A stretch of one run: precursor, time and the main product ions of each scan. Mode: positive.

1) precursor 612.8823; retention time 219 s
| mass/charge | rel. int. |
| ----- | ----- |
| 133.085 | 100 |
| 177.114 | 51 |
| 89.061 | 43 |
| 611.323 | 39 |
| 221.140 | 30 |
| 102.069 | 23 |
| 134.089 | 20 |
| 610.304 | 19 |
| 243.151 | 15 |
| 317.702 | 14 |
| 468.245 | 13 |
| 344.173 | 12 |
| 87.045 | 11 |
| 130.057 | 10 |
| 594.338 | 10 |
| 463.125 | 9 |
| 604.869 | 9 |
| 351.189 | 9 |
| 144.084 | 9 |
| 146.093 | 9 |
| 178.118 | 9 |
| 363.229 | 9 |
| 435.225 | 9 |
| 349.189 | 8 |
| 188.103 | 8 |
| 287.151 | 8 |
| 469.254 | 8 |
| 192.130 | 8 |

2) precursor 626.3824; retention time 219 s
| mass/charge | rel. int. |
| ----- | ----- |
| 623.031 | 100 |
| 624.031 | 35 |
| 133.085 | 12 |
| 177.111 | 11 |
| 89.059 | 10 |
| 541.008 | 9 |
| 221.138 | 7 |
| 245.941 | 6 |
| 559.015 | 6 |
| 247.933 | 5 |
| 289.942 | 5 |
| 622.032 | 5 |
| 331.956 | 5 |
| 199.128 | 5 |
| 394.973 | 4 |
| 212.915 | 4 |
| 476.995 | 4 |
| 622.952 | 3 |
| 393.969 | 3 |
| 144.079 | 3 |
| 225.931 | 3 |
| 623.854 | 3 |
| 243.944 | 3 |
| 329.954 | 3 |
| 87.043 | 3 |
| 168.109 | 3 |
| 455.996 | 3 |
| 615.358 | 3 |

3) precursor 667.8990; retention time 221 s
| mass/charge | rel. int. |
| ----- | ----- |
| 667.905 | 100 |
| 656.908 | 65 |
| 177.115 | 52 |
| 659.883 | 42 |
| 133.085 | 36 |
| 665.417 | 34 |
| 89.058 | 34 |
| 665.931 | 27 |
| 221.142 | 25 |
| 659.382 | 25 |
| 188.102 | 24 |
| 243.152 | 22 |
| 87.046 | 20 |
| 193.045 | 18 |
| 660.376 | 17 |
| 657.402 | 16 |
| 134.084 | 15 |
| 247.081 | 15 |
| 436.128 | 14 |
| 657.882 | 14 |
| 232.134 | 13 |
| 409.853 | 13 |
| 126.066 | 13 |
| 248.038 | 13 |
| 620.019 | 13 |
| 627.656 | 13 |
| 413.129 | 12 |
| 162.995 | 12 |

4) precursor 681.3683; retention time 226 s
| mass/charge | rel. int. |
| ----- | ----- |
| 681.367 | 100 |
| 294.169 | 11 |
| 365.190 | 9 |
| 468.980 | 9 |
| 678.342 | 8 |
| 506.176 | 7 |
| 636.594 | 7 |
| 504.268 | 7 |
| 136.054 | 7 |
| 273.103 | 6 |
| 210.118 | 6 |
| 598.193 | 6 |
| 677.392 | 6 |
| 142.073 | 5 |
| 308.151 | 5 |
| 276.015 | 5 |
| 426.156 | 5 |
| 164.070 | 5 |
| 236.132 | 5 |
| 435.238 | 5 |
| 533.406 | 5 |
| 315.163 | 5 |
| 382.091 | 5 |
| 601.651 | 5 |
| 630.086 | 5 |
| 147.121 | 5 |
| 184.037 | 5 |
| 201.160 | 5 |

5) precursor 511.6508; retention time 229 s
| mass/charge | rel. int. |
| ----- | ----- |
| 215.129 | 100 |
| 89.061 | 35 |
| 133.087 | 26 |
| 479.287 | 19 |
| 177.111 | 18 |
| 259.154 | 15 |
| 497.294 | 14 |
| 216.129 | 10 |
| 498.305 | 6 |
| 435.226 | 6 |
| 317.165 | 6 |
| 210.115 | 6 |
| 301.837 | 6 |
| 81.070 | 5 |
| 265.156 | 5 |
| 279.157 | 5 |
| 80.056 | 5 |
| 255.129 | 5 |
| 331.226 | 5 |
| 454.447 | 5 |
| 350.939 | 4 |
| 120.091 | 4 |
| 481.257 | 4 |
| 126.096 | 4 |
| 173.125 | 4 |
| 509.199 | 4 |
| 221.138 | 4 |
| 279.846 | 4 |

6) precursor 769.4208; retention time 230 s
| mass/charge | rel. int. |
| ----- | ----- |
| 769.417 | 100 |
| 202.118 | 7 |
| 560.385 | 6 |
| 766.490 | 5 |
| 766.448 | 5 |
| 497.287 | 4 |
| 177.112 | 4 |
| 124.082 | 4 |
| 218.009 | 4 |
| 645.771 | 4 |
| 238.149 | 4 |
| 766.955 | 4 |
| 415.229 | 4 |
| 235.065 | 4 |
| 501.915 | 4 |
| 468.557 | 4 |
| 748.320 | 4 |
| 523.495 | 3 |
| 281.226 | 3 |
| 289.174 | 3 |
| 335.201 | 3 |
| 397.151 | 3 |
| 765.455 | 3 |
| 723.179 | 3 |
| 749.456 | 3 |
| 89.060 | 3 |
| 169.104 | 3 |
| 208.900 | 3 |

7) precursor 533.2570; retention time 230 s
| mass/charge | rel. int. |
| ----- | ----- |
| 533.257 | 100 |
| 133.084 | 13 |
| 210.117 | 8 |
| 89.061 | 8 |
| 319.135 | 6 |
| 177.112 | 6 |
| 531.242 | 6 |
| 530.623 | 6 |
| 472.765 | 5 |
| 475.246 | 5 |
| 312.123 | 4 |
| 530.276 | 4 |
| 188.108 | 4 |
| 345.147 | 4 |
| 339.175 | 4 |
| 494.271 | 4 |
| 236.127 | 4 |
| 365.176 | 4 |
| 252.165 | 4 |
| 296.952 | 4 |
| 124.080 | 4 |
| 458.242 | 4 |
| 254.147 | 3 |
| 102.067 | 3 |
| 249.085 | 3 |
| 504.991 | 3 |
| 138.038 | 3 |
| 154.990 | 3 |

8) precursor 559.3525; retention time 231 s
| mass/charge | rel. int. |
| ----- | ----- |
| 215.129 | 100 |
| 541.318 | 17 |
| 523.312 | 15 |
| 559.350 | 14 |
| 259.154 | 13 |
| 216.132 | 12 |
| 303.179 | 11 |
| 133.087 | 9 |
| 524.313 | 8 |
| 347.209 | 6 |
| 89.060 | 5 |
| 542.329 | 5 |
| 177.113 | 5 |
| 197.118 | 5 |
| 304.182 | 4 |
| 217.131 | 3 |
| 125.094 | 3 |
| 391.232 | 3 |
| 241.144 | 2 |
| 557.312 | 2 |
| 435.263 | 2 |
| 90.063 | 2 |
| 525.311 | 2 |
| 541.255 | 2 |
| 348.203 | 1 |
| 531.809 | 1 |
| 259.124 | 1 |
| 543.330 | 1 |

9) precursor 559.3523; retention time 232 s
| mass/charge | rel. int. |
| ----- | ----- |
| 215.129 | 100 |
| 523.310 | 18 |
| 541.319 | 18 |
| 559.346 | 11 |
| 216.133 | 10 |
| 303.183 | 9 |
| 259.155 | 8 |
| 542.320 | 7 |
| 197.119 | 6 |
| 557.634 | 6 |
| 89.059 | 6 |
| 347.202 | 5 |
| 133.086 | 5 |
| 557.311 | 4 |
| 524.315 | 4 |
| 217.134 | 3 |
| 479.284 | 3 |
| 391.236 | 3 |
| 177.109 | 3 |
| 375.206 | 3 |
| 125.097 | 2 |
| 133.104 | 2 |
| 135.077 | 2 |
| 525.253 | 2 |
| 350.182 | 1 |
| 543.340 | 1 |
| 109.067 | 1 |
| 260.146 | 1 |

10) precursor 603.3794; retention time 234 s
| mass/charge | rel. int. |
| ----- | ----- |
| 215.128 | 100 |
| 603.379 | 16 |
| 585.351 | 15 |
| 567.335 | 14 |
| 303.181 | 13 |
| 259.153 | 12 |
| 216.132 | 12 |
| 133.087 | 10 |
| 568.341 | 9 |
| 89.061 | 7 |
| 347.206 | 6 |
| 391.231 | 5 |
| 586.348 | 4 |
| 125.095 | 4 |
| 197.119 | 4 |
| 260.158 | 3 |
| 348.203 | 3 |
| 304.181 | 3 |
| 199.126 | 2 |
| 261.157 | 2 |
| 153.090 | 2 |
| 265.155 | 2 |
| 241.148 | 2 |
| 285.169 | 2 |
| 198.116 | 2 |
| 329.197 | 2 |
| 479.291 | 2 |
| 177.113 | 2 |

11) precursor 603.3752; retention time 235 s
| mass/charge | rel. int. |
| ----- | ----- |
| 215.129 | 100 |
| 585.349 | 19 |
| 216.132 | 15 |
| 259.153 | 15 |
| 603.377 | 15 |
| 567.335 | 12 |
| 177.113 | 10 |
| 303.181 | 10 |
| 601.335 | 10 |
| 89.059 | 8 |
| 133.085 | 7 |
| 197.118 | 7 |
| 586.353 | 7 |
| 125.095 | 6 |
| 568.348 | 6 |
| 241.136 | 5 |
| 283.152 | 4 |
| 217.129 | 3 |
| 569.348 | 3 |
| 347.200 | 3 |
| 444.980 | 3 |
| 479.281 | 3 |
| 523.315 | 2 |
| 561.605 | 2 |
| 600.400 | 2 |
| 221.138 | 2 |
| 242.141 | 2 |
| 273.029 | 2 |

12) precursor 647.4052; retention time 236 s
| mass/charge | rel. int. |
| ----- | ----- |
| 215.128 | 100 |
| 647.402 | 25 |
| 259.155 | 13 |
| 216.132 | 13 |
| 629.374 | 11 |
| 89.060 | 10 |
| 611.370 | 9 |
| 303.178 | 7 |
| 347.208 | 7 |
| 133.087 | 6 |
| 241.144 | 6 |
| 197.120 | 5 |
| 630.378 | 5 |
| 177.111 | 4 |
| 612.367 | 4 |
| 304.186 | 3 |
| 391.236 | 3 |
| 463.253 | 3 |
| 613.362 | 3 |
| 125.099 | 2 |
| 189.112 | 2 |
| 643.998 | 2 |
| 276.163 | 2 |
| 632.390 | 2 |
| 435.247 | 2 |
| 479.285 | 1 |
| 265.163 | 1 |
| 267.133 | 1 |

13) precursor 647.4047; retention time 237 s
| mass/charge | rel. int. |
| ----- | ----- |
| 215.128 | 100 |
| 647.402 | 22 |
| 303.180 | 16 |
| 259.153 | 14 |
| 133.085 | 14 |
| 629.376 | 11 |
| 216.131 | 11 |
| 611.365 | 10 |
| 89.060 | 8 |
| 197.117 | 8 |
| 630.378 | 5 |
| 391.238 | 4 |
| 463.251 | 4 |
| 241.143 | 4 |
| 285.175 | 3 |
| 177.111 | 3 |
| 347.209 | 3 |
| 217.135 | 3 |
| 125.094 | 3 |
| 260.155 | 3 |
| 198.124 | 2 |
| 644.017 | 2 |
| 612.363 | 2 |
| 171.098 | 2 |
| 348.212 | 2 |
| 373.227 | 2 |
| 641.270 | 1 |
| 304.181 | 1 |

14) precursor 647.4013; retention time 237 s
| mass/charge | rel. int. |
| ----- | ----- |
| 215.128 | 100 |
| 647.397 | 15 |
| 303.179 | 14 |
| 629.370 | 11 |
| 259.154 | 9 |
| 89.060 | 9 |
| 347.205 | 8 |
| 630.384 | 8 |
| 216.134 | 8 |
| 241.146 | 8 |
| 644.009 | 7 |
| 197.117 | 7 |
| 611.370 | 6 |
| 329.144 | 5 |
| 133.086 | 4 |
| 644.346 | 4 |
| 125.098 | 3 |
| 177.114 | 3 |
| 189.115 | 3 |
| 217.131 | 3 |
| 645.015 | 3 |
| 631.360 | 3 |
| 127.040 | 3 |
| 612.365 | 3 |
| 348.218 | 3 |
| 526.421 | 2 |
| 560.914 | 2 |
| 145.056 | 2 |

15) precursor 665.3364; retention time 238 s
| mass/charge | rel. int. |
| ----- | ----- |
| 665.334 | 100 |
| 607.334 | 21 |
| 360.818 | 8 |
| 629.001 | 7 |
| 538.254 | 7 |
| 169.105 | 7 |
| 420.444 | 7 |
| 254.136 | 6 |
| 662.781 | 6 |
| 277.198 | 5 |
| 622.038 | 5 |
| 399.030 | 5 |
| 648.915 | 5 |
| 231.113 | 5 |
| 215.125 | 4 |
| 255.078 | 4 |
| 614.865 | 4 |
| 619.374 | 4 |
| 663.388 | 4 |
| 204.987 | 4 |
| 392.328 | 4 |
| 445.668 | 4 |
| 259.109 | 4 |
| 369.116 | 4 |
| 571.705 | 4 |
| 663.458 | 4 |
| 293.115 | 4 |
| 398.207 | 4 |

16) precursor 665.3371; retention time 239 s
| mass/charge | rel. int. |
| ----- | ----- |
| 665.338 | 100 |
| 662.355 | 15 |
| 524.302 | 13 |
| 474.968 | 12 |
| 477.556 | 11 |
| 576.774 | 11 |
| 158.995 | 10 |
| 423.187 | 10 |
| 660.041 | 10 |
| 261.124 | 10 |
| 428.099 | 10 |
| 663.433 | 10 |
| 113.964 | 10 |
| 184.108 | 10 |
| 625.377 | 10 |
| 124.073 | 9 |
| 241.104 | 9 |
| 320.679 | 9 |
| 499.262 | 9 |
| 89.058 | 9 |
| 193.948 | 9 |
| 253.115 | 9 |
| 350.419 | 9 |
| 353.154 | 9 |
| 647.774 | 9 |
| 378.124 | 9 |
| 423.083 | 9 |
| 504.264 | 9 |

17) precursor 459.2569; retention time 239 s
| mass/charge | rel. int. |
| ----- | ----- |
| 459.256 | 100 |
| 89.063 | 13 |
| 133.090 | 11 |
| 454.833 | 9 |
| 266.162 | 8 |
| 226.147 | 8 |
| 230.927 | 8 |
| 295.141 | 8 |
| 254.137 | 7 |
| 161.133 | 7 |
| 148.050 | 7 |
| 426.250 | 7 |
| 317.079 | 6 |
| 343.271 | 6 |
| 382.017 | 6 |
| 387.054 | 6 |
| 144.101 | 6 |
| 189.131 | 6 |
| 231.082 | 6 |
| 155.103 | 6 |
| 334.954 | 6 |
| 393.195 | 6 |
| 175.973 | 6 |
| 199.129 | 6 |
| 221.115 | 6 |
| 298.105 | 6 |
| 364.144 | 5 |
| 435.739 | 5 |

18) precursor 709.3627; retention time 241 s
| mass/charge | rel. int. |
| ----- | ----- |
| 709.362 | 100 |
| 215.128 | 15 |
| 705.021 | 11 |
| 652.369 | 10 |
| 651.354 | 9 |
| 343.164 | 9 |
| 175.099 | 9 |
| 706.382 | 9 |
| 319.161 | 8 |
| 648.613 | 8 |
| 310.668 | 8 |
| 681.588 | 8 |
| 468.252 | 7 |
| 332.826 | 7 |
| 476.241 | 7 |
| 383.014 | 7 |
| 495.229 | 7 |
| 210.098 | 6 |
| 289.162 | 6 |
| 563.224 | 6 |
| 685.110 | 6 |
| 216.135 | 6 |
| 381.241 | 6 |
| 662.420 | 6 |
| 687.011 | 6 |
| 706.436 | 6 |
| 256.974 | 6 |
| 271.925 | 6 |

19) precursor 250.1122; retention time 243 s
| mass/charge | rel. int. |
| ----- | ----- |
| 182.051 | 100 |
| 250.113 | 85 |
| 134.052 | 15 |
| 165.025 | 15 |
| 167.032 | 14 |
| 121.066 | 10 |
| 246.954 | 8 |
| 105.979 | 8 |
| 184.052 | 6 |
| 84.961 | 6 |
| 202.996 | 6 |
| 238.087 | 6 |

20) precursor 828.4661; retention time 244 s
| mass/charge | rel. int. |
| ----- | ----- |
| 828.463 | 100 |
| 304.184 | 7 |
| 824.522 | 5 |
| 215.134 | 5 |
| 373.951 | 4 |
| 315.170 | 4 |
| 825.310 | 4 |
| 770.587 | 4 |
| 773.591 | 4 |
| 83.022 | 4 |
| 133.087 | 4 |
| 784.924 | 4 |
| 826.458 | 3 |
| 238.130 | 3 |
| 747.037 | 3 |
| 184.121 | 3 |
| 457.137 | 3 |
| 525.324 | 3 |
| 299.059 | 3 |
| 616.016 | 3 |
| 628.274 | 3 |
| 644.019 | 3 |
| 683.142 | 3 |
| 691.938 | 3 |
| 706.318 | 3 |
| 789.478 | 3 |
| 154.041 | 3 |
| 376.108 | 3 |

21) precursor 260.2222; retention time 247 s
| mass/charge | rel. int. |
| ----- | ----- |
| 260.224 | 100 |
| 88.076 | 30 |
| 214.210 | 15 |
| 161.095 | 7 |
| 192.001 | 7 |
| 169.068 | 7 |
| 85.098 | 6 |
| 229.135 | 6 |
| 233.033 | 6 |
| 120.066 | 6 |
| 102.058 | 5 |
| 199.162 | 5 |
| 205.155 | 5 |
| 167.000 | 5 |
| 246.880 | 5 |
| 89.079 | 4 |

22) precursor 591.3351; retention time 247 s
| mass/charge | rel. int. |
| ----- | ----- |
| 591.336 | 100 |
| 199.131 | 4 |
| 588.345 | 4 |
| 589.069 | 4 |
| 589.307 | 4 |
| 279.722 | 3 |
| 385.901 | 3 |
| 580.841 | 3 |
| 259.115 | 2 |
| 345.180 | 2 |
| 188.103 | 2 |
| 503.021 | 2 |
| 177.110 | 2 |
| 87.050 | 2 |
| 589.651 | 2 |
| 370.204 | 2 |
| 414.064 | 2 |
| 155.074 | 2 |
| 146.084 | 2 |
| 520.230 | 2 |
| 581.807 | 2 |
| 211.149 | 2 |
| 367.273 | 2 |
| 115.073 | 2 |
| 200.138 | 2 |
| 202.125 | 2 |
| 293.186 | 2 |
| 323.162 | 2 |

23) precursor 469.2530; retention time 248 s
| mass/charge | rel. int. |
| ----- | ----- |
| 469.260 | 100 |
| 215.128 | 41 |
| 89.058 | 30 |
| 133.087 | 24 |
| 178.121 | 20 |
| 303.181 | 18 |
| 339.184 | 16 |
| 449.751 | 15 |
| 295.160 | 14 |
| 430.529 | 13 |
| 195.805 | 12 |
| 83.084 | 12 |
| 253.197 | 12 |
| 339.690 | 12 |
| 397.313 | 12 |
| 295.832 | 12 |
| 269.186 | 11 |
| 377.736 | 11 |
| 213.158 | 11 |
| 90.062 | 11 |
| 177.114 | 11 |
| 317.117 | 10 |
| 362.705 | 10 |
| 368.157 | 10 |
| 466.258 | 10 |
| 210.118 | 10 |
| 403.979 | 10 |
| 115.960 | 9 |

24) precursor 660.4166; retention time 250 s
| mass/charge | rel. int. |
| ----- | ----- |
| 660.426 | 100 |
| 229.143 | 75 |
| 133.085 | 22 |
| 273.172 | 19 |
| 211.131 | 16 |
| 87.045 | 15 |
| 643.398 | 14 |
| 184.110 | 13 |
| 317.189 | 12 |
| 230.148 | 11 |
| 199.129 | 11 |
| 260.919 | 10 |
| 576.991 | 10 |
| 269.114 | 9 |
| 359.127 | 9 |
| 516.183 | 9 |
| 240.128 | 9 |
| 546.227 | 8 |
| 139.113 | 8 |
| 188.117 | 8 |
| 485.219 | 8 |
| 301.191 | 8 |
| 186.134 | 7 |
| 231.151 | 7 |
| 245.221 | 7 |
| 369.191 | 7 |
| 371.254 | 7 |
| 449.274 | 7 |

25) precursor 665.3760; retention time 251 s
| mass/charge | rel. int. |
| ----- | ----- |
| 665.370 | 100 |
| 622.018 | 10 |
| 663.346 | 7 |
| 539.988 | 7 |
| 503.320 | 6 |
| 591.344 | 6 |
| 89.061 | 5 |
| 627.513 | 5 |
| 207.119 | 5 |
| 379.203 | 5 |
| 617.054 | 5 |
| 124.074 | 5 |
| 133.086 | 5 |
| 383.041 | 5 |
| 614.153 | 5 |
| 245.216 | 5 |
| 393.982 | 5 |
| 104.108 | 4 |
| 328.748 | 4 |
| 420.131 | 4 |
| 601.010 | 4 |
| 218.914 | 4 |
| 217.052 | 4 |
| 350.172 | 4 |
| 583.810 | 4 |
| 627.372 | 4 |
| 205.138 | 4 |
| 291.000 | 4 |

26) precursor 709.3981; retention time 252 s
| mass/charge | rel. int. |
| ----- | ----- |
| 709.397 | 100 |
| 706.396 | 5 |
| 689.427 | 4 |
| 379.294 | 3 |
| 209.021 | 3 |
| 422.213 | 3 |
| 608.169 | 3 |
| 341.120 | 3 |
| 270.781 | 3 |
| 150.089 | 3 |
| 387.251 | 3 |
| 617.073 | 3 |
| 331.195 | 3 |
| 165.005 | 2 |
| 206.084 | 2 |
| 314.856 | 2 |
| 535.227 | 2 |
| 658.041 | 2 |
| 706.349 | 2 |
| 329.174 | 2 |
| 507.210 | 2 |
| 574.549 | 2 |
| 690.899 | 2 |
| 162.987 | 2 |
| 225.059 | 2 |
| 274.176 | 2 |
| 471.261 | 2 |
| 592.349 | 2 |

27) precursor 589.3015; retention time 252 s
| mass/charge | rel. int. |
| ----- | ----- |
| 466.233 | 100 |
| 589.306 | 68 |
| 299.141 | 46 |
| 464.217 | 38 |
| 346.190 | 33 |
| 465.229 | 29 |
| 333.180 | 27 |
| 348.205 | 22 |
| 467.234 | 17 |
| 407.211 | 17 |
| 347.198 | 14 |
| 558.018 | 13 |
| 404.205 | 12 |
| 215.134 | 9 |
| 349.210 | 9 |
| 449.223 | 9 |
| 228.195 | 9 |
| 571.334 | 9 |
| 279.139 | 9 |
| 329.154 | 9 |
| 326.982 | 8 |
| 277.779 | 8 |
| 345.893 | 8 |
| 414.750 | 8 |
| 393.208 | 8 |
| 421.230 | 8 |
| 247.112 | 8 |
| 207.155 | 7 |

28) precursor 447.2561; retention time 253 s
| mass/charge | rel. int. |
| ----- | ----- |
| 447.257 | 100 |
| 237.077 | 26 |
| 429.120 | 12 |
| 385.090 | 9 |
| 193.049 | 7 |
| 341.062 | 5 |
| 149.026 | 4 |
| 359.075 | 4 |
| 386.094 | 4 |
| 150.027 | 4 |
| 238.080 | 3 |
| 199.132 | 3 |
| 445.266 | 2 |
| 384.139 | 2 |
| 167.068 | 2 |
| 371.180 | 2 |
| 177.093 | 2 |
| 334.693 | 2 |
| 325.980 | 2 |
| 161.127 | 2 |
| 177.061 | 2 |
| 200.831 | 2 |
| 204.033 | 2 |
| 145.098 | 2 |
| 199.108 | 2 |
| 225.066 | 2 |
| 352.978 | 2 |
| 353.177 | 2 |

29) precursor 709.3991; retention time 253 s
| mass/charge | rel. int. |
| ----- | ----- |
| 709.404 | 100 |
| 373.205 | 6 |
| 345.020 | 6 |
| 705.445 | 6 |
| 293.182 | 5 |
| 652.240 | 5 |
| 475.982 | 5 |
| 690.642 | 5 |
| 96.015 | 5 |
| 177.035 | 4 |
| 221.142 | 4 |
| 160.902 | 4 |
| 161.967 | 4 |
| 469.209 | 4 |
| 639.714 | 4 |
| 217.068 | 4 |
| 303.846 | 4 |
| 574.286 | 4 |
| 411.218 | 4 |
| 138.016 | 4 |
| 577.140 | 4 |
| 621.365 | 4 |
| 707.320 | 4 |
| 286.996 | 4 |
| 301.149 | 4 |
| 310.152 | 4 |
| 319.116 | 4 |
| 441.261 | 4 |

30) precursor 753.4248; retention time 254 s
| mass/charge | rel. int. |
| ----- | ----- |
| 753.425 | 100 |
| 468.251 | 8 |
| 230.146 | 7 |
| 552.327 | 6 |
| 386.129 | 5 |
| 734.429 | 5 |
| 129.049 | 5 |
| 232.839 | 5 |
| 501.004 | 5 |
| 611.340 | 5 |
| 661.427 | 5 |
| 729.919 | 5 |
| 630.333 | 4 |
| 199.129 | 4 |
| 730.885 | 4 |
| 468.157 | 4 |
| 516.280 | 4 |
| 268.185 | 4 |
| 668.958 | 4 |
| 228.980 | 4 |
| 438.927 | 4 |
| 695.176 | 4 |
| 114.947 | 4 |
| 123.079 | 4 |
| 192.888 | 4 |
| 307.151 | 4 |
| 527.205 | 4 |
| 750.500 | 4 |

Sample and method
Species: Homo sapiens
MS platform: maXis impact HD
Sample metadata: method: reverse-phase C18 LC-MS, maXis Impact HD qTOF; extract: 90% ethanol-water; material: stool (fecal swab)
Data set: American Gut Phase 1 - Metabolomics
Tags: human, stool, fecal, metabolome
Repository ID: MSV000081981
